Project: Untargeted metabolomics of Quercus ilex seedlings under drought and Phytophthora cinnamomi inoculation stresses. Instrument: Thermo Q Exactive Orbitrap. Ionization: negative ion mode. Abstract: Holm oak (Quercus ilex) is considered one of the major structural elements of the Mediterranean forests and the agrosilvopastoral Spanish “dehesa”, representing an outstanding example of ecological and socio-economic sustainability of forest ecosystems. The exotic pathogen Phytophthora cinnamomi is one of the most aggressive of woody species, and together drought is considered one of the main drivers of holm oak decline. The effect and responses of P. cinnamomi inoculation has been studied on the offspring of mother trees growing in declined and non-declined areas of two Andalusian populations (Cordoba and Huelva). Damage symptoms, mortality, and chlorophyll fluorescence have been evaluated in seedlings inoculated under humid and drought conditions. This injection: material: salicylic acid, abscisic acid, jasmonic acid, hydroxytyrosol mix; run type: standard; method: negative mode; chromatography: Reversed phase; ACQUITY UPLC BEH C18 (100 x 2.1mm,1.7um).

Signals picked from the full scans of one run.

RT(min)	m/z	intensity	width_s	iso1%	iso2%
10.64	523.1286	1.5e5	8	-	-
10.64	665.1196	1.4e5	4	-	-
10.64	787.8450	9.1e4	7	-	-
10.64	181.9470	9.0e4	7	-	-
10.65	462.1621	1.5e5	7	-	-
10.65	445.1427	1.4e5	13	-	-
10.65	956.7806	1.0e5	5	-	-
10.66	361.1661	1.1e6	4	-	-
10.66	429.1533	3.7e5	3	-	-
10.66	497.1411	2.2e5	3	-	-
10.66	328.8889	1.0e5	15	-	-
10.66	522.9137	9.5e4	13	-	-
10.66	234.9113	9.3e4	10	-	-
10.66	377.8662	9.1e4	6	-	-
10.66	96.9599	8.8e4	8	-	-
10.66	132.9815	8.1e4	7	-	-
10.68	698.9095	3.1e5	3	-	-
10.68	568.9020	1.8e5	13	-	-
10.68	304.8741	1.2e5	6	-	-
10.68	516.8965	1.2e5	9	-	-
10.69	570.8997	1.2e5	15	-	-
10.69	127.0147	1.2e5	7	-	-
10.69	456.8620	9.3e4	25	-	-
10.69	402.8567	7.7e4	5	-	-
10.70	271.2275	7.8e5	2	-	-
10.70	248.9728	2.5e5	15	-	-
10.70	136.9828	1.3e5	129	-	-
10.70	115.0396	1.1e5	20	-	-
10.70	234.9484	9.9e4	6	-	-
10.72	534.9415	1.4e5	13	-	-
10.72	606.8534	1.0e5	11	-	-
10.75	142.9286	2.9e5	96	-	-
10.75	278.8984	1.3e5	11	-	-
10.75	164.9443	1.0e5	14	-	-
10.75	144.9038	9.2e4	6	-	-
10.75	405.8827	8.5e4	5	-	-
10.75	355.2107	8.4e4	6	-	-
10.76	128.9495	7.6e5	180	-	-
10.76	597.1330	1.5e5	3	-	-
10.77	297.2431	1.4e5	4	-	-
10.77	176.9088	1.4e5	20	-	-
10.79	113.0245	3.9e5	10	-	-
10.79	735.8370	1.4e5	20	-	-
10.79	582.9178	1.3e5	15	-	-
10.79	122.0243	1.2e5	19	-	-
10.79	417.2100	1.0e5	11	-	-
10.79	306.8678	9.2e4	9	-	-
10.79	512.8790	9.2e4	7	-	-
10.80	113.0112	1.8e5	11	-	-
10.80	548.9572	1.1e5	9	-	-
10.80	730.8357	9.8e4	6	-	-
10.80	145.9264	9.2e4	4	-	-
10.80	259.9332	8.9e4	12	-	-
10.81	99.9256	1.1e6	15	-	-
10.81	334.9064	2.7e5	120	-	-
10.81	112.9963	2.6e5	15	-	-
10.81	421.2025	1.7e5	10	-	-
10.81	265.9503	1.6e5	101	-	-
10.81	198.8944	1.3e5	9	-	-
10.81	129.0192	1.2e5	33	-	-
10.81	130.9835	1.1e5	14	-	-
10.83	112.4198	8.8e5	7	-	-
10.83	113.5546	8.8e5	7	-	-
10.83	210.8837	7.8e5	3	-	-
10.83	212.8815	4.9e5	4	-	-
10.83	129.0556	1.1e5	21	-	-
10.83	268.8680	1.0e5	5	-	-
10.83	990.8027	9.8e4	13	-	-
10.83	322.8866	9.4e4	13	-	-
10.84	305.2151	2.8e5	6	-	-
10.84	174.9635	1.3e5	20	-	-
10.84	618.8759	1.2e5	7	-	-
10.84	584.9154	1.1e5	11	-	-
10.84	721.8631	9.9e4	11	-	-
10.84	146.9007	7.6e4	10	-	-
10.85	132.9232	6.7e5	165	-	-
10.85	112.9987	2.3e5	32	-	-
10.85	478.8472	1.1e5	29	-	-
10.85	579.8425	1.0e5	13	-	-
10.85	633.8564	1.0e5	10	-	-
10.87	96.9727	1.7e5	7	-	-
10.87	916.7984	1.1e5	17	-	-
10.87	385.8874	9.0e4	5	-	-
10.88	291.1995	1.9e5	5	-	-
10.88	401.9250	1.2e5	7	-	-
10.88	127.0147	1.1e5	13	-	-
10.88	713.8388	9.4e4	7	-	-
10.90	145.9234	6.8e5	166	-	-
10.90	396.8900	5.0e5	210	-	-
10.90	174.9635	1.5e5	7	-	-
10.90	146.0245	1.2e5	63	-	-
10.90	113.5707	9.6e4	10	-	-
10.90	370.8858	9.4e4	30	-	-
10.90	159.9818	9.3e4	12	-	-
10.90	246.8941	8.9e4	9	-	-
10.91	113.5557	5.6e5	7	-	-
10.91	403.1942	1.9e5	13	-	-
10.91	402.8945	1.7e5	53	-	-
10.91	616.8739	1.2e5	7	-	-
10.91	732.8274	1.1e5	9	-	-
10.91	640.8379	1.1e5	36	-	-
10.91	130.9490	1.0e5	6	-	-
10.91	499.9176	9.1e4	9	-	-
10.91	249.0773	9.0e4	5	-	-
10.92	455.2496	8.9e5	3	-	-
10.92	299.2586	3.3e5	3	-	-
10.92	381.2462	1.6e5	10	-	-
10.92	179.0347	1.5e5	39	-	-
10.92	181.0716	1.2e5	42	-	-
10.92	562.9727	1.0e5	7	-	-
10.92	516.8464	8.6e4	12	-	-
10.94	598.9309	1.1e5	8	-	-
10.95	405.1920	4.7e5	3	-	-
10.95	475.1741	2.7e5	8	-	-
10.95	117.9190	2.4e5	154	-	-
10.96	407.1867	8.2e5	8	21	-
10.96	734.8273	9.7e4	8	-	-
10.96	146.9275	8.4e4	8	-	-
10.98	543.1613	1.7e5	5	-	-
10.98	225.0613	1.4e5	8	-	-
10.98	687.8688	1.4e5	20	-	-
10.98	944.7463	1.3e5	16	-	-
10.98	212.9788	1.3e5	26	-	-
10.98	538.8633	1.3e5	15	-	-
10.98	390.8737	1.2e5	20	-	-
10.98	474.8520	1.2e5	7	-	-
10.98	310.8794	9.7e4	20	-	-
10.98	324.9174	9.0e4	5	-	-
10.99	112.9469	2.4e5	4	-	-
10.99	157.0115	1.4e5	39	-	-
10.99	113.0113	1.4e5	4	-	-
10.99	122.0243	1.3e5	9	-	-
10.99	714.8416	1.0e5	32	-	-
10.99	198.8944	9.9e4	11	-	-
11.00	469.2651	5.1e5	5	29	-
11.00	112.4215	3.7e5	8	-	-
11.00	646.8550	2.0e5	145	-	-
11.00	458.8616	1.1e5	39	-	-
11.00	509.8788	8.8e4	6	-	-
11.00	664.8399	7.8e4	4	-	-
11.02	112.4205	6.3e5	15	-	-
11.02	113.5541	6.3e5	12	-	-
11.02	672.7985	1.6e5	25	-	-
11.02	145.9414	1.3e5	149	-	-
11.02	303.9129	1.1e5	20	-	-
11.02	180.9809	1.1e5	26	-	-
11.02	701.8428	1.1e5	8	-	-
11.03	367.2305	6.9e5	14	26	-
11.03	248.9731	2.5e5	14	-	-
11.03	100.9369	2.2e5	15	-	-
11.03	164.9442	9.5e4	4	-	-
11.03	401.9247	8.0e4	5	-	-
11.05	355.1575	6.1e5	3	-	-
11.05	112.4190	5.6e5	3	-	-
11.05	450.8980	1.1e5	5	-	-
11.06	545.8488	1.2e5	7	-	-
11.06	420.8901	1.0e5	17	-	-
11.07	113.0245	3.2e5	21	-	-
11.07	189.9313	2.9e5	363	-	-
11.07	91.4598	2.3e5	5	-	-
11.07	600.8527	1.1e5	13	-	-
11.07	115.0396	1.0e5	11	-	-
11.07	324.8681	9.7e4	7	-	-
11.09	248.9724	2.5e5	16	-	-
11.09	172.9410	1.2e5	16	-	-
11.09	150.9475	9.7e4	5	-	-
11.09	99.0087	8.8e4	11	-	-
11.09	304.8741	8.7e4	11	-	-
11.10	102.9318	1.1e6	145	-	-
11.10	132.9423	4.9e5	191	-	-
11.10	381.1733	2.3e5	3	-	-
11.10	274.8857	7.9e4	10	-	-
11.11	459.3262	8.8e5	3	-	-
11.11	116.9207	6.7e5	199	-	-
11.11	114.9491	2.5e5	98	-	-
11.11	573.3196	1.7e5	7	-	-
11.11	577.8662	1.2e5	26	-	-
11.11	432.9254	1.1e5	6	-	-
11.11	290.9028	9.4e4	7	-	-
11.11	132.9596	8.2e4	5	-	-
11.13	364.9370	2.4e5	106	-	-
11.13	112.9539	9.5e4	7	-	-
11.14	112.9464	2.6e5	4	-	-
11.14	483.2809	1.2e5	4	-	-
11.14	162.9822	1.0e5	3	-	-
11.14	493.8981	9.7e4	7	-	-
11.14	752.8490	9.5e4	15	-	-
11.15	113.9261	3.1e5	117	-	-
11.15	450.8983	1.1e5	14	-	-
11.15	305.2151	1.1e5	4	-	-
11.15	370.8858	8.8e4	8	-	-
11.15	187.9415	8.5e4	8	-	-
11.17	787.8445	1.1e5	15	-	-
11.17	782.8282	9.7e4	7	-	-
11.17	354.8509	9.5e4	8	-	-
11.18	578.8677	2.5e5	79	-	-
11.18	113.0114	1.6e5	25	-	-
11.18	653.8756	1.6e5	36	-	-
11.18	650.8147	1.6e5	15	-	-
11.18	735.8365	1.4e5	13	-	-
11.18	928.8335	1.3e5	29	-	-
11.18	377.8660	1.2e5	9	-	-
11.18	708.8243	1.1e5	25	-	-
11.18	374.8546	9.5e4	6	-	-
11.20	174.9260	1.7e5	63	-	-
11.20	590.9013	1.3e5	14	-	-
11.20	674.8363	9.5e4	9	-	-
11.21	425.2573	7.7e5	4	-	-
11.21	113.5545	7.0e5	10	-	-
11.21	112.4204	6.7e5	7	-	-
11.21	445.2076	3.2e5	16	-	-
11.21	115.9568	2.6e5	86	-	-
11.21	633.8557	1.4e5	19	-	-
11.21	492.3612	1.2e5	7	-	-
11.22	98.9390	1.0e6	154	-	-
11.22	417.2098	4.6e5	16	32	-
11.22	91.4599	2.2e5	9	-	-
11.22	113.5574	2.2e5	7	-	-
11.22	687.8687	1.6e5	6	-	-
11.22	180.9810	1.3e5	19	-	-
11.22	538.8594	1.1e5	7	-	-
11.22	772.8380	9.6e4	10	-	-
11.22	652.8711	8.7e4	12	-	-
11.22	507.2563	8.5e4	8	-	-
11.24	459.2754	1.6e5	12	-	-
11.24	112.9588	1.6e5	7	-	-
11.24	820.7589	1.2e5	5	-	-
11.24	803.8240	9.9e4	7	-	-
11.24	766.8216	9.8e4	3	-	-
11.24	379.1556	9.0e4	8	-	-
11.25	474.2103	2.5e5	11	-	-
11.25	499.9171	1.0e5	13	-	-
11.25	328.8888	1.0e5	14	-	-
11.25	392.9053	1.0e5	20	-	-
11.26	537.8651	1.2e5	10	-	-
11.26	503.8723	9.8e4	7	-	-
11.28	469.2833	3.7e5	4	-	-
11.28	600.8530	1.2e5	13	-	-
11.28	402.8564	1.1e5	14	-	-
11.29	516.8462	1.3e5	18	-	-
11.29	199.9314	1.1e5	9	-	-
11.29	571.8588	8.4e4	6	-	-
11.30	402.8946	1.3e5	21	-	-
11.30	508.8465	1.2e5	12	-	-
11.30	390.8740	1.1e5	8	-	-
11.30	115.0397	9.6e4	12	-	-
11.30	272.8756	9.5e4	7	-	-
11.30	572.8701	8.8e4	7	-	-
11.30	316.9283	8.6e4	6	-	-
11.32	459.3262	4.9e5	3	-	-
11.32	441.8916	1.0e5	12	-	-
11.33	634.8894	2.7e5	80	-	-
11.33	604.8114	1.5e5	23	-	-
11.33	444.8915	1.3e5	27	-	-
11.33	302.8987	9.3e4	9	-	-
11.35	383.1888	6.1e5	3	-	-
11.35	214.9104	1.9e5	11	-	-
11.35	260.9017	1.2e5	16	-	-
11.35	113.0019	1.1e5	21	-	-
11.36	330.8986	2.7e5	91	-	-
11.36	112.9950	2.5e5	15	-	-
11.36	112.9470	1.8e5	7	-	-
11.36	174.9635	1.5e5	12	-	-
11.36	198.8944	1.2e5	15	-	-
11.36	385.8871	1.2e5	11	-	-
11.36	288.8869	1.1e5	9	-	-
11.37	385.9381	7.2e5	149	-	-
11.37	112.9718	3.2e5	10	-	-
11.37	122.0244	1.1e5	12	-	-
11.39	721.8625	1.9e5	79	-	-
11.39	92.0069	1.3e5	13	-	-
11.39	916.7999	1.3e5	18	-	-
11.39	567.9040	1.2e5	7	-	-
11.39	474.8667	9.6e4	7	-	-
11.39	212.9788	9.4e4	8	-	-
11.40	591.2776	4.8e5	3	-	-
11.40	131.9473	1.9e5	81	-	-
11.40	755.8563	1.6e5	36	-	-
11.40	800.8156	1.3e5	11	-	-
11.40	129.0192	1.2e5	10	-	-
11.40	301.9349	1.1e5	13	-	-
11.40	708.8248	9.7e4	7	-	-
11.42	505.3320	1.0e6	3	32	-
11.42	573.3188	7.7e5	3	-	-
11.42	112.4198	4.7e5	5	-	-
11.42	113.5549	4.6e5	11	-	-
11.42	431.9295	1.9e5	19	-	-
11.42	633.8562	1.5e5	17	-	-
11.42	834.8087	1.1e5	6	-	-
11.43	530.8653	3.0e5	127	-	-
11.43	129.0556	1.3e5	12	-	-
11.43	764.8461	1.2e5	22	-	-
11.43	766.8216	1.2e5	8	-	-
11.43	250.1445	1.1e5	7	-	-
11.43	181.0715	1.0e5	12	-	-
11.44	589.9000	3.5e5	72	-	-
11.44	608.8423	8.6e4	11	-	-
11.46	492.8982	2.4e5	129	-	-
11.46	473.2817	1.9e5	4	-	-
11.46	83.9306	1.7e5	165	-	-
11.46	596.8534	1.1e5	10	-	-
11.46	250.9026	7.9e4	10	-	-
11.47	566.9023	3.4e5	141	-	-
11.47	592.8359	1.3e5	7	-	-
11.48	113.5561	4.5e5	5	-	-
11.48	640.8378	1.5e5	29	-	-
11.48	684.8605	1.5e5	13	-	-
11.48	174.9632	1.4e5	8	-	-
11.48	928.8336	1.3e5	10	-	-
11.48	178.9773	1.2e5	19	-	-
11.48	524.8487	1.1e5	39	-	-
11.48	328.8889	1.0e5	10	-	-
11.48	570.8458	1.0e5	9	-	-
11.50	702.8767	1.6e5	67	-	-
11.50	432.9249	1.1e5	7	-	-
11.51	459.3262	6.5e5	4	-	-
11.51	505.3323	5.1e5	4	-	-
11.51	537.8655	1.5e5	34	-	-
11.51	769.8300	1.4e5	21	-	-
11.51	734.8275	1.3e5	25	-	-
11.51	774.8066	1.2e5	8	-	-
11.54	248.9731	2.0e5	7	-	-
11.54	100.9369	1.7e5	9	-	-
11.54	752.8483	1.3e5	5	-	-
11.54	405.8828	1.3e5	29	-	-
11.55	430.9275	7.3e5	160	-	-
11.55	296.9503	2.7e5	135	-	-
11.55	401.9248	1.2e5	26	-	-
11.55	180.9809	1.2e5	6	-	-
11.55	584.8836	1.2e5	36	-	-
11.55	160.9823	1.0e5	12	-	-
11.57	317.9507	1.0e6	152	-	-
11.57	792.8587	5.0e5	129	18	-
11.57	712.8076	1.8e5	7	-	-
11.57	148.9495	1.4e5	20	-	-
11.57	696.8596	1.3e5	53	-	-
11.57	630.8466	1.2e5	4	-	-
11.57	718.8019	1.1e5	11	-	-
11.57	163.8971	1.0e5	10	-	-
11.58	834.8090	1.6e5	20	-	-
11.58	212.9788	9.5e4	3	-	-
11.59	449.3119	6.9e5	5	-	-
11.59	113.5559	5.9e5	3	-	-
11.59	766.8214	1.9e5	22	-	-
11.59	174.9633	1.7e5	12	-	-
11.59	698.8343	1.7e5	13	-	-
11.59	798.8140	1.2e5	8	-	-
11.59	317.8997	1.2e5	5	-	-
11.59	499.9172	1.1e5	18	-	-
11.59	493.8974	1.1e5	21	-	-
11.61	386.9391	2.8e5	121	-	-
11.61	303.9129	1.4e5	4	-	-
11.61	112.9677	1.3e5	14	-	-
11.61	474.8666	1.1e5	14	-	-
11.61	198.8944	9.6e4	11	-	-
11.62	786.8420	6.9e5	139	-	-
11.62	516.8962	1.8e5	75	-	-
11.62	152.9780	1.1e5	21	-	-
11.62	181.0715	1.0e5	16	-	-
11.63	112.4196	5.5e5	8	-	-
11.63	318.9514	4.0e5	141	-	-
11.63	860.8464	2.9e5	70	-	-
11.63	725.8744	1.6e5	44	-	-
11.65	453.9256	6.2e5	135	-	-
11.65	248.9731	2.0e5	5	-	-
11.65	590.9014	1.7e5	57	-	-
11.65	804.7903	1.4e5	21	-	-
11.65	990.8027	1.3e5	55	-	-
11.65	113.0047	1.0e5	8	-	-
11.66	854.8297	4.3e5	134	-	-
11.66	928.8331	1.3e5	15	-	-
11.66	442.8422	1.2e5	16	-	-
11.66	868.8030	1.1e5	11	-	-
11.66	713.8399	9.6e4	7	-	-
11.66	301.9348	9.4e4	7	-	-
11.66	574.8457	8.9e4	7	-	-
11.68	101.9412	1.5e5	132	-	-
11.68	565.8686	1.2e5	11	-	-
11.68	762.7754	8.4e4	7	-	-
11.69	515.8955	4.0e5	128	-	-
11.69	112.9987	2.0e5	28	-	-
11.69	578.8465	1.7e5	29	-	-
11.69	633.8558	1.4e5	7	-	-
11.69	180.9810	1.2e5	11	-	-
11.69	521.8617	1.1e5	11	-	-
11.69	660.8228	1.1e5	7	-	-
11.70	724.8712	8.8e5	139	-	-
11.70	780.8254	3.6e5	128	-	-
11.70	308.9152	2.7e5	163	-	-
11.70	652.8699	1.2e5	7	-	-
11.72	159.9467	4.5e5	148	-	-
11.72	848.8131	2.5e5	111	-	-
11.72	174.9492	1.5e5	7	-	-
11.72	402.8565	1.4e5	25	-	-
11.72	674.8344	1.1e5	22	-	-
11.72	752.8493	1.1e5	7	-	-
11.73	522.9136	1.8e5	132	-	-
11.73	466.8722	1.6e5	57	-	-
11.73	608.8399	1.3e5	12	-	-
11.74	393.8931	2.3e5	115	-	-
